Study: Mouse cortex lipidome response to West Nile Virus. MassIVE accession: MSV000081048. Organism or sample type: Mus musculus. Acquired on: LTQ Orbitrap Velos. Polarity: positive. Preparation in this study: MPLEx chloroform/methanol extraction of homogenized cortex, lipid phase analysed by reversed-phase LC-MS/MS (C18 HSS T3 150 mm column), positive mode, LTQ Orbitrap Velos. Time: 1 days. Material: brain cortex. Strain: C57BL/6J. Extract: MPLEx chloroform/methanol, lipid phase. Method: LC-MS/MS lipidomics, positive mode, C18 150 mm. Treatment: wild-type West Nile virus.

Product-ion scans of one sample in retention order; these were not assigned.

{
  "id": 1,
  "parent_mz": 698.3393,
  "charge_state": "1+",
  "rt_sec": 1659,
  "mz": [681.486,600.576,654.315,680.462,369.358,557.399,601.465,265.085,655.282,656.203],
  "h": [1000,880,487,478,373,366,326,289,239,231]
}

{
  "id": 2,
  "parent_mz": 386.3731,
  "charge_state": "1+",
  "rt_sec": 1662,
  "mz": [128.953,377.285,291.273,320.099,90.926,108.859,326.086,183.103],
  "h": [1000,800,782,754,752,731,654,635]
}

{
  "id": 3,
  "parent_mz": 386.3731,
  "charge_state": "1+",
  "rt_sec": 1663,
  "mz": [368.414,369.248,341.195,342.127,326.087,229.195,169.054,327.063,180.184,259.966],
  "h": [1000,751,506,467,397,187,172,166,162,158]
}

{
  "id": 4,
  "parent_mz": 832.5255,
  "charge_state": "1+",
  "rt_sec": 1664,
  "mz": [184.073,341.304,395.315,185.077,315.195,95.086,124.999,203.106,297.186,155.011],
  "h": [1000,356,181,120,67,65,62,58,41,39]
}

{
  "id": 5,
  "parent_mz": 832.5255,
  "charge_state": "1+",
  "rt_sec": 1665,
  "mz": [814.580,691.558,796.617,789.586,673.558,341.364,745.497,734.621,647.677,692.362],
  "h": [1000,685,162,86,84,82,54,45,45,38]
}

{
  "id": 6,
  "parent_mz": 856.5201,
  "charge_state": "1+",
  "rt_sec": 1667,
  "mz": [838.565,715.514,820.555,813.527,769.450,812.815,183.996,797.552,341.285,679.631],
  "h": [1000,190,186,140,117,92,83,78,56,49]
}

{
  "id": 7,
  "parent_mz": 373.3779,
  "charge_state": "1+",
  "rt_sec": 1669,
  "mz": [357.136,187.096,111.044,371.271,129.054,135.174],
  "h": [1000,308,188,126,101,78]
}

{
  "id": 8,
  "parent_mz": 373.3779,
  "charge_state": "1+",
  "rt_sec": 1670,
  "mz": [355.350,187.151,328.204,317.181,329.006,356.211,284.263,315.161,285.264,289.207],
  "h": [1000,735,575,571,503,489,443,398,377,345]
}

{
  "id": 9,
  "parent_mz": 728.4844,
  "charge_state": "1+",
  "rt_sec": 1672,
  "mz": [184.001,728.481,605.522,685.394,710.426,711.476,630.601,543.672],
  "h": [1000,203,82,79,70,68,39,33]
}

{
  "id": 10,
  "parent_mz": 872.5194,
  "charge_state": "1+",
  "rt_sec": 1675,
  "mz": [854.525,785.522,731.624,836.583,829.493,637.516,760.585,687.655,341.384,713.573],
  "h": [1000,372,200,154,123,95,93,86,69,59]
}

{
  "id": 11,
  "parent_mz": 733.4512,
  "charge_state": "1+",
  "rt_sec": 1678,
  "mz": [184.073,191.143,185.076,135.080,128.954,478.153,464.665,564.720,342.917,256.741],
  "h": [1000,354,105,99,71,61,61,61,54,54]
}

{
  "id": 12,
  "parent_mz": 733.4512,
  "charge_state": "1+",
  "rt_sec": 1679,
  "mz": [714.810,184.113,715.703,675.368,700.607,591.500,635.756,473.475,690.431,659.703],
  "h": [1000,587,543,499,254,251,243,237,224,213]
}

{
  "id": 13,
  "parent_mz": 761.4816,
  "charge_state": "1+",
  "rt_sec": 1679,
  "mz": [191.143,184.073,151.075,207.137,135.080,185.077,452.216,149.096,163.148],
  "h": [1000,752,298,282,95,78,45,38,38]
}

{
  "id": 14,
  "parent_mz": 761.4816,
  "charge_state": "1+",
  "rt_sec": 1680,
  "mz": [716.424,698.435,660.287,548.358,410.127,207.048,183.981,743.494,604.301,642.407],
  "h": [1000,854,117,72,71,65,59,53,37,37]
}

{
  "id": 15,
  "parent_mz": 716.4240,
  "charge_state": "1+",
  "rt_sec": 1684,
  "mz": [410.184,548.185,207.108,660.392,604.385,508.386,191.153,698.530,151.061,285.221],
  "h": [1000,725,685,432,178,132,126,107,77,62]
}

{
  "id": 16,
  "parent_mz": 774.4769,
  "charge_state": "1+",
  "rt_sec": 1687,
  "mz": [756.523,731.493,676.529,184.106,715.346,738.460,757.560,730.584,633.522,354.195],
  "h": [1000,205,143,101,95,94,72,69,68,68]
}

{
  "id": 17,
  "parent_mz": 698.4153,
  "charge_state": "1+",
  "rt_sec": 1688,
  "mz": [642.304,508.214,452.234,586.365,680.496,641.243,599.521,191.089],
  "h": [1000,264,162,108,49,47,38,33]
}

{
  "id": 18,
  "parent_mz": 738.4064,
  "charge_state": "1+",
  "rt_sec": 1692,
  "mz": [548.270,720.552,549.282,213.030,532.355,530.378,547.588],
  "h": [1000,121,95,66,55,48,33]
}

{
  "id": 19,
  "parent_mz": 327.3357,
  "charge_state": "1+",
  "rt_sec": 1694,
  "mz": [98.984,215.069,233.037,164.916,137.022,137.000,327.336,151.034,289.259],
  "h": [1000,617,239,160,154,138,138,133,127]
}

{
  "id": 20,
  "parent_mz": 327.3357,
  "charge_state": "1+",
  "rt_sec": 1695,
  "mz": [250.952,281.228,309.247,175.117,253.198,255.263,284.871,265.217,225.198,295.340],
  "h": [1000,374,354,158,113,97,56,49,48,48]
}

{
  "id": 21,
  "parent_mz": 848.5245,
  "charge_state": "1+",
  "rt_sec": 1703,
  "mz": [830.571,707.574,704.551,663.493,571.397,694.450,686.432,761.468,563.440,341.308],
  "h": [1000,474,457,398,339,240,234,217,217,208]
}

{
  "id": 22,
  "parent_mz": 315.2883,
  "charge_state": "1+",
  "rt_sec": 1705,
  "mz": [297.201,245.274,269.055,187.137,213.116,270.229,227.211,162.992,237.285,161.068],
  "h": [1000,159,159,141,124,84,83,76,65,56]
}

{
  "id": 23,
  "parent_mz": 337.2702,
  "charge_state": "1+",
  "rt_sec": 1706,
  "mz": [337.272,95.086,109.101,123.117,281.266,128.953,121.102,307.280,149.132,117.062],
  "h": [1000,79,76,61,49,43,37,34,33,32]
}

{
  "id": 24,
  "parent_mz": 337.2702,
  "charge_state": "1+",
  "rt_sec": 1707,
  "mz": [337.267,319.276,307.274,320.282,281.318,291.275,301.215,249.176,292.360,217.247],
  "h": [1000,631,313,149,142,98,92,83,50,41]
}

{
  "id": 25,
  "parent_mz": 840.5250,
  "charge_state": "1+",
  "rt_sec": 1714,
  "mz": [822.572,699.515,804.600,655.650,797.652,753.538,752.461,781.509,786.671,717.660],
  "h": [1000,254,178,110,88,79,63,60,46,43]
}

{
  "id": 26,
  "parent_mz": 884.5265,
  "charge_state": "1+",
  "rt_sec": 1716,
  "mz": [184.073,797.506,341.304,699.517,717.447,866.487,155.010,167.980,681.507,359.141],
  "h": [1000,419,417,130,103,84,61,58,58,50]
}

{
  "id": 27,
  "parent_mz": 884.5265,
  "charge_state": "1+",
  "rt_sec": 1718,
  "mz": [866.651,884.516,797.577,699.559,848.643,841.599,825.583,867.677,743.605,681.591],
  "h": [1000,779,668,501,255,101,99,97,95,91]
}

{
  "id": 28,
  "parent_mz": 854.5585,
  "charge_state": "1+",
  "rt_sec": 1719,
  "mz": [836.568,811.523,795.552,818.604,713.494,183.996,752.466,766.521,496.323,740.583],
  "h": [1000,217,211,165,131,114,109,83,72,68]
}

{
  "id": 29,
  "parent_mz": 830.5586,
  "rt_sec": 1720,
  "mz": [812.592,184.063,650.456,794.673,689.526,496.381,478.423,671.591,632.550],
  "h": [1000,195,171,167,165,156,102,62,32]
}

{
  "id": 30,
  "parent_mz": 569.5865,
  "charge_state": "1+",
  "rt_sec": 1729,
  "mz": [285.297,284.294,286.300,346.102,418.758],
  "h": [1000,555,500,31,30]
}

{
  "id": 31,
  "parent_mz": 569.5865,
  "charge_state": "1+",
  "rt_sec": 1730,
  "mz": [285.255,286.267,284.246],
  "h": [1000,547,515]
}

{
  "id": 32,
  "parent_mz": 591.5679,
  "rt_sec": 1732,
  "mz": [591.574,573.543,574.513,308.330,393.363,307.327,505.845,556.422,392.322,465.428],
  "h": [1000,553,338,252,231,191,150,130,102,92]
}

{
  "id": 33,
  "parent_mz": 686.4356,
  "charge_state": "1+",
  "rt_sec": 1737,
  "mz": [545.391,546.428,627.341,669.452,602.243,432.209,588.477,631.367,630.036,668.798],
  "h": [1000,617,226,155,135,110,106,80,79,70]
}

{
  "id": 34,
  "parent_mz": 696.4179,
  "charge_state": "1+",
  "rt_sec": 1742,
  "mz": [599.568,430.167,598.497,412.230,548.496,547.489,431.139,617.467,356.186,413.141],
  "h": [1000,526,381,268,268,226,211,162,130,109]
}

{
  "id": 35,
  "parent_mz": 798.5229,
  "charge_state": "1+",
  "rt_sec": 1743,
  "mz": [780.549,657.621,762.668,458.438,639.583,781.392,341.230,700.535,532.405,281.247],
  "h": [1000,794,190,126,99,95,90,90,85,74]
}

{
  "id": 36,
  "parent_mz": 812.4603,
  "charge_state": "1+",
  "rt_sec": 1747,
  "mz": [753.424,794.641,671.524,184.056,524.490,728.093,634.645,754.560,725.413,714.640],
  "h": [1000,278,128,84,53,48,41,40,37,35]
}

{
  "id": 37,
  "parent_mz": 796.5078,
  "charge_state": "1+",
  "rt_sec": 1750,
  "mz": [778.552,655.571,737.612,760.533,698.559,184.064,737.011,753.533,673.546,613.526],
  "h": [1000,582,364,334,285,176,160,144,126,123]
}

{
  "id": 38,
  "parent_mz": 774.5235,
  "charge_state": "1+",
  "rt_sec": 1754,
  "mz": [774.528,756.476,536.348,731.569,676.622,633.589,534.442,651.483,694.559,739.036],
  "h": [1000,193,106,89,63,54,48,48,47,42]
}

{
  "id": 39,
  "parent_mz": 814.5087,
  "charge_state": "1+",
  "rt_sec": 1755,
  "mz": [755.471,796.553,727.403,673.526,771.453,629.549,184.053,797.506,778.575,341.408],
  "h": [1000,494,402,236,105,92,69,48,47,45]
}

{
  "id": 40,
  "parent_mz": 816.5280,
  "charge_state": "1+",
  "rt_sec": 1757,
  "mz": [184.073,341.303,675.531,185.076,729.386,675.438,773.432,686.379,129.054],
  "h": [1000,108,64,62,47,40,38,34,31]
}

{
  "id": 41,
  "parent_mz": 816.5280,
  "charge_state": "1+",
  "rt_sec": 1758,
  "mz": [798.591,675.651,729.458,773.586,757.604,780.612,657.659,693.547,425.291,184.001],
  "h": [1000,392,183,131,104,101,87,76,72,47]
}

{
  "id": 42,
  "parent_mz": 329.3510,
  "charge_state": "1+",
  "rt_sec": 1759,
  "mz": [252.987,312.270,311.290,268.329,246.862,255.149,177.220,123.108,182.991,137.088],
  "h": [1000,490,295,251,221,195,171,162,150,127]
}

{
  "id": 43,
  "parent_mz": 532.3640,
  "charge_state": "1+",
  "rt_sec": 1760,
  "mz": [375.171,431.233,489.294,487.297,213.124,471.281,191.142,110.060,369.336,106.024],
  "h": [1000,880,775,296,206,100,82,66,59,40]
}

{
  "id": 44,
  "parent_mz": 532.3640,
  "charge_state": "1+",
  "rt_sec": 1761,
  "mz": [487.268,471.286,431.206,489.376,514.309,488.066,515.441],
  "h": [1000,247,220,157,92,59,49]
}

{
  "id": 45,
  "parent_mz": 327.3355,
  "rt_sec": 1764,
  "mz": [98.984,174.992,327.337,164.920,233.036,95.086,266.987,153.071,268.890,267.767],
  "h": [1000,322,117,103,75,70,68,45,45,42]
}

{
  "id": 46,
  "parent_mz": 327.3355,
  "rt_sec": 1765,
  "mz": [250.967,309.322,281.208,267.190,174.967,268.222,254.282,271.096,137.078,130.975],
  "h": [1000,228,152,61,57,37,36,34,33,33]
}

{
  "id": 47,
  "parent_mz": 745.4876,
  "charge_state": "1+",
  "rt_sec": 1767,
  "mz": [644.494,700.363,555.302,191.098,727.733,554.290,588.295,410.174,532.340,646.539],
  "h": [1000,958,766,550,453,355,322,278,182,177]
}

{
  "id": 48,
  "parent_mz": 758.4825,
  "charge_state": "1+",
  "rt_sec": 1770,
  "mz": [184.073,227.200,255.231,299.061,149.045,281.050,359.027,133.085,415.030,225.042],
  "h": [1000,469,447,258,219,182,165,120,102,101]
}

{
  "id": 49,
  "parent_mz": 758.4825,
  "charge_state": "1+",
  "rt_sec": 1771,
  "mz": [740.466,617.661,281.027,503.139,750.134,573.430,429.143,255.267,741.512,227.097],
  "h": [1000,433,418,402,312,272,248,202,196,184]
}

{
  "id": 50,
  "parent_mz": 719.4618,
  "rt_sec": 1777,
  "mz": [191.142,192.146,719.471,184.073,193.149,135.080,136.083,163.147,149.096],
  "h": [1000,705,272,159,156,153,55,38,34]
}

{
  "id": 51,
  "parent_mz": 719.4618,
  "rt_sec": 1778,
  "mz": [701.181,702.560,621.635,579.174,463.249,646.750,596.600,675.474,676.519,701.907],
  "h": [1000,809,693,376,370,363,322,254,254,231]
}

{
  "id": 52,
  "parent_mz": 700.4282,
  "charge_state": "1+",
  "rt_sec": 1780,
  "mz": [644.455,482.301,410.168,191.153,669.858,532.303,656.564,682.533,264.136,641.911],
  "h": [1000,682,388,288,257,209,208,180,123,121]
}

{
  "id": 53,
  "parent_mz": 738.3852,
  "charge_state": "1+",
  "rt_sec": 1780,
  "mz": [738.386,548.251,184.073,695.347,229.099,105.070,595.245,319.258,211.105,148.867],
  "h": [1000,113,101,61,50,16,12,11,11,11]
}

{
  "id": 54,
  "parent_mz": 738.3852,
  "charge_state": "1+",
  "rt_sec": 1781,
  "mz": [548.337,719.708,694.490,695.612,720.789,594.460,597.724,653.005,596.769,622.359],
  "h": [1000,952,603,418,310,287,266,248,238,222]
}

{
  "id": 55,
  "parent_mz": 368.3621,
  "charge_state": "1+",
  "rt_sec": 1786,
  "mz": [350.222,351.229,327.013,294.202,323.199,297.964,308.324,256.187,309.138,200.097],
  "h": [1000,315,287,220,216,147,143,118,103,98]
}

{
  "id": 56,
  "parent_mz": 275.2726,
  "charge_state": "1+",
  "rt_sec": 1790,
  "mz": [149.050,135.016,163.109,191.080,177.105,219.143,205.133,121.078,95.059,109.069],
  "h": [1000,923,706,606,558,454,419,354,265,199]
}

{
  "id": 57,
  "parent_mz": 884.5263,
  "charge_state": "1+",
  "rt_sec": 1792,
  "mz": [184.073,797.506,341.304,717.454,624.511,866.492,699.514,185.077,395.311,155.009],
  "h": [1000,389,373,95,79,69,59,53,49,46]
}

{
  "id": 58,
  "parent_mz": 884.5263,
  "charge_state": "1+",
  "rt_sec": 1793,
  "mz": [866.537,797.491,699.508,848.579,624.545,681.562,825.573,841.569,421.187,761.591],
  "h": [1000,744,420,301,245,97,91,89,67,63]
}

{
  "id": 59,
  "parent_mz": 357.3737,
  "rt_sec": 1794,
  "mz": [339.274,245.154,115.122,227.209,209.145,297.191,133.033,311.311,269.057,325.303],
  "h": [1000,843,545,411,293,258,216,213,200,179]
}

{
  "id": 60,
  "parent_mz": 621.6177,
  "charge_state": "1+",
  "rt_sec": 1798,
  "mz": [603.453,310.248,312.309,311.308,365.342,604.550,184.059,341.374,230.116,565.704],
  "h": [1000,852,744,718,564,371,322,273,233,195]
}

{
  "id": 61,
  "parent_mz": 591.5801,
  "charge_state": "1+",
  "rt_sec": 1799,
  "mz": [310.284,282.236,573.417,574.515,265.245,505.410],
  "h": [1000,825,137,129,58,31]
}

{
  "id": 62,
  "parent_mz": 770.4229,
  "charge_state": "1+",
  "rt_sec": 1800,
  "mz": [727.388,548.324,629.437,647.434,222.999,753.405,206.006,341.241],
  "h": [1000,196,183,105,100,58,36,34]
}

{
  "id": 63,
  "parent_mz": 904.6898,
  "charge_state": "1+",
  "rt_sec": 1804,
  "mz": [887.742,845.579,886.600,817.546,719.581,341.360,385.428,846.585,818.525],
  "h": [1000,301,273,238,79,50,40,37,33]
}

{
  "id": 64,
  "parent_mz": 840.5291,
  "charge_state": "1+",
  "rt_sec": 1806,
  "mz": [184.073,341.304,207.997,310.310,681.505,699.516,147.080,583.436,117.069,294.314],
  "h": [1000,343,122,94,90,75,50,48,46,46]
}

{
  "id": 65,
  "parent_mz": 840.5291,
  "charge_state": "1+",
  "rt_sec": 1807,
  "mz": [822.586,804.605,699.562,655.609,779.558,797.665,663.622,681.658,341.304,782.569],
  "h": [1000,185,170,100,71,66,65,53,46,46]
}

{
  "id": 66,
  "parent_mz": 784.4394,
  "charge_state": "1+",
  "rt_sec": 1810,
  "mz": [741.452,562.389,643.438,661.471,223.027,767.503,784.436],
  "h": [1000,360,161,155,99,92,56]
}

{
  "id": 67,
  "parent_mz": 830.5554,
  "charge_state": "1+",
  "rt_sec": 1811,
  "mz": [812.594,634.467,794.613,183.987,686.555,674.426,700.500,620.351,771.572,689.621],
  "h": [1000,338,331,181,173,167,122,119,111,98]
}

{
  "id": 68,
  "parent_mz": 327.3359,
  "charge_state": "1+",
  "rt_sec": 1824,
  "mz": [251.087,243.190,255.148,267.248,309.214,239.263,207.249,271.279,187.188,213.110],
  "h": [1000,599,357,339,319,309,266,262,247,226]
}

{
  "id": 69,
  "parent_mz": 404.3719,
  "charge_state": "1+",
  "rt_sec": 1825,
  "mz": [330.245,137.018,329.242,387.264,321.218,138.021,388.256],
  "h": [1000,258,163,68,35,35,32]
}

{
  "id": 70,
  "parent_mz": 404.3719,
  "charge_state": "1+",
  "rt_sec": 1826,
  "mz": [330.250,329.217,387.326,137.007,341.282,386.391,344.142,321.244,358.979],
  "h": [1000,177,166,153,68,61,37,36,34]
}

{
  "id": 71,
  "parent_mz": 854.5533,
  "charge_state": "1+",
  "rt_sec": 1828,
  "mz": [836.601,854.547,183.994,496.304,818.611,636.441,620.433,542.329,400.269,478.416],
  "h": [1000,379,193,173,152,90,63,60,48,45]
}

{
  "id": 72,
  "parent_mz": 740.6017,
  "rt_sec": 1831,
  "mz": [722.190,599.558,184.140,697.380,642.584,438.022,474.018,255.257,664.748,655.195],
  "h": [1000,631,446,374,322,275,257,175,169,147]
}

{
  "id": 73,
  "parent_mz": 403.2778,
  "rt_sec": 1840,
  "mz": [329.231,386.255,320.227,206.054,136.962,170.108],
  "h": [1000,944,459,259,181,57]
}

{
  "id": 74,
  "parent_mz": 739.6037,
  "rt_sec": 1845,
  "mz": [721.583,641.460,521.401,730.525,598.500,697.161,679.410,184.122,589.415,642.857],
  "h": [1000,871,717,598,579,544,460,421,383,344]
}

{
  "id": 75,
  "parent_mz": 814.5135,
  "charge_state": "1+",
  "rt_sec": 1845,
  "mz": [184.073,341.304,673.505,315.194,395.315,407.243,655.492,207.997,727.381,333.206],
  "h": [1000,430,344,129,127,108,98,94,67,64]
}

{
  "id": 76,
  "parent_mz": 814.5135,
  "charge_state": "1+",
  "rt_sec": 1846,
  "mz": [796.563,673.564,727.525,814.517,714.401,655.648,778.681,629.503,755.490,771.557],
  "h": [1000,787,392,259,169,147,136,127,116,91]
}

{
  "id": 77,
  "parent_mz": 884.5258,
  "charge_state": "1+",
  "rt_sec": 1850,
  "mz": [184.073,341.304,797.507,186.016,185.076,465.356,699.517],
  "h": [1000,259,144,62,33,31,30]
}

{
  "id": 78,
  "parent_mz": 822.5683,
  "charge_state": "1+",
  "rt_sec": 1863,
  "mz": [183.981,804.542,822.571,681.578,779.528,699.594,763.606,698.590,761.442,786.641],
  "h": [1000,671,475,289,179,166,131,98,90,80]
}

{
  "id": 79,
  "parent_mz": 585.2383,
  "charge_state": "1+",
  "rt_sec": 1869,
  "mz": [521.522,522.461,539.578,576.882,540.578,567.486,341.356,527.366,568.533,566.783],
  "h": [1000,538,308,257,226,222,154,124,112,102]
}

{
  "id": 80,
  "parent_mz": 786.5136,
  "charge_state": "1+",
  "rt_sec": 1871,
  "mz": [184.073,743.399,208.070,155.809,206.073,564.303,730.362,211.209,294.794,570.597],
  "h": [1000,119,86,67,66,66,65,63,61,60]
}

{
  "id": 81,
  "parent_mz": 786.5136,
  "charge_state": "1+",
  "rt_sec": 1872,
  "mz": [768.436,743.520,645.582,727.606,433.362,601.471,688.633,562.487,627.297,699.460],
  "h": [1000,843,457,301,236,228,155,150,142,131]
}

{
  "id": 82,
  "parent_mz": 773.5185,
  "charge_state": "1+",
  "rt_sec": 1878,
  "mz": [756.597,730.407,632.519,755.686,729.546,549.427,650.407,342.352,731.135,225.118],
  "h": [1000,871,193,153,102,94,80,72,67,58]
}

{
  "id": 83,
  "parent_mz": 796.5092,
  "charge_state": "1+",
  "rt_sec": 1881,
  "mz": [778.624,737.499,655.488,753.375,184.039,760.570,637.652,556.289,366.223,736.412],
  "h": [1000,509,384,205,130,95,86,85,74,68]
}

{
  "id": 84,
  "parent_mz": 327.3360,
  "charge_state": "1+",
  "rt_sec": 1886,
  "mz": [98.984,174.992,233.036,153.070,251.046,128.954,95.086,245.218,109.102,229.102],
  "h": [1000,218,198,101,72,52,43,42,42,40]
}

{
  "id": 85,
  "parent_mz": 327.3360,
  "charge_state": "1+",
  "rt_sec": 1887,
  "mz": [251.015,281.264,309.340,175.038,267.120,253.156,183.085,222.242,310.092,213.258],
  "h": [1000,219,199,144,77,68,41,35,34,33]
}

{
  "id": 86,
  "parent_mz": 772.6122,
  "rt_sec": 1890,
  "mz": [729.350,755.634,631.423,548.383,649.490,224.990,754.407,550.391,341.282,549.392],
  "h": [1000,476,172,134,106,71,36,31,31,31]
}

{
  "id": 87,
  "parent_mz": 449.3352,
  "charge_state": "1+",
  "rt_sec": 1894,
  "mz": [431.341,432.396,282.246,404.364,403.349,440.884,290.204,263.209,313.331,388.840],
  "h": [1000,238,136,88,69,64,48,47,46,40]
}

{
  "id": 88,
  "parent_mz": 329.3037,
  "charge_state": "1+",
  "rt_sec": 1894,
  "mz": [98.984,128.953,255.119,174.992,268.263,195.035,187.111,183.062,197.077,95.084],
  "h": [1000,139,120,105,100,83,80,48,48,46]
}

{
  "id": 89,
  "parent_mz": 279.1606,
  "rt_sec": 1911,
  "mz": [166.998,205.189,149.052,206.175],
  "h": [1000,235,209,87]
}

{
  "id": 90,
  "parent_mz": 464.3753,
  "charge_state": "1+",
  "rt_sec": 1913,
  "mz": [446.387,447.225,419.177,379.959,171.054,367.209,310.312,312.363,401.231,404.339],
  "h": [1000,539,398,162,102,87,78,65,60,59]
}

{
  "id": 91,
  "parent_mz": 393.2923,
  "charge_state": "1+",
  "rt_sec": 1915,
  "mz": [281.179,149.015,375.396,280.205,149.924,151.107,113.073,279.218,333.257,263.165],
  "h": [1000,590,535,501,489,406,405,284,261,199]
}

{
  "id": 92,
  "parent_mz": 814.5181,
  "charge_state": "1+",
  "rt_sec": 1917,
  "mz": [341.304,184.073,673.504,315.195,655.493,217.122,297.185,395.316,333.205,814.529],
  "h": [1000,737,597,426,220,182,171,126,102,102]
}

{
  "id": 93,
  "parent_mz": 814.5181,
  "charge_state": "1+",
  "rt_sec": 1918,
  "mz": [673.549,796.590,778.550,727.380,655.564,755.531,771.664,753.531,716.570,591.537],
  "h": [1000,995,219,196,178,96,90,81,61,61]
}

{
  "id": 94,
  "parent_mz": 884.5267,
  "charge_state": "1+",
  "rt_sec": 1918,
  "mz": [184.073,341.304,797.506,796.447,866.494,421.195,600.224,508.280,167.979,186.015],
  "h": [1000,422,305,170,85,82,82,76,66,60]
}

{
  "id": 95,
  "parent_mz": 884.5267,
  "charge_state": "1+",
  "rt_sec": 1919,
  "mz": [866.516,797.598,699.555,848.636,796.654,341.319,508.371,825.520,681.637,600.306],
  "h": [1000,537,233,189,178,87,87,80,79,72]
}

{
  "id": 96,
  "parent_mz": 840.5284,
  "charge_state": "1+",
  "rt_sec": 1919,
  "mz": [184.073,341.304,207.998,681.506,699.516,294.314,633.580,557.421,323.199,392.289],
  "h": [1000,308,245,186,185,82,60,50,47,46]
}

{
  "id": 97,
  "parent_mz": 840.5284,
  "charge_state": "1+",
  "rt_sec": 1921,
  "mz": [822.598,840.527,699.557,804.547,655.565,797.538,740.544,681.613,663.600,341.288],
  "h": [1000,338,303,174,132,124,97,82,75,59]
}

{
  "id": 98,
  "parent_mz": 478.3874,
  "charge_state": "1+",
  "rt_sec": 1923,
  "mz": [460.422,433.276,461.437,243.125,244.121,434.085,371.255,415.280,401.484,392.982],
  "h": [1000,508,499,300,233,160,135,124,119,117]
}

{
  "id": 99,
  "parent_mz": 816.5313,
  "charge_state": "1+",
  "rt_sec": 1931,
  "mz": [184.073,341.304,675.523,342.305,657.508,315.193,773.426,465.240,395.318,167.979],
  "h": [1000,302,104,95,83,77,52,44,39,38]
}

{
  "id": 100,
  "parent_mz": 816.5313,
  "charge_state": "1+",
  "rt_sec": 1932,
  "mz": [816.524,798.520,675.500,773.469,657.471,780.504,729.468,674.490,693.489,676.559],
  "h": [1000,842,479,298,189,151,122,93,75,66]
}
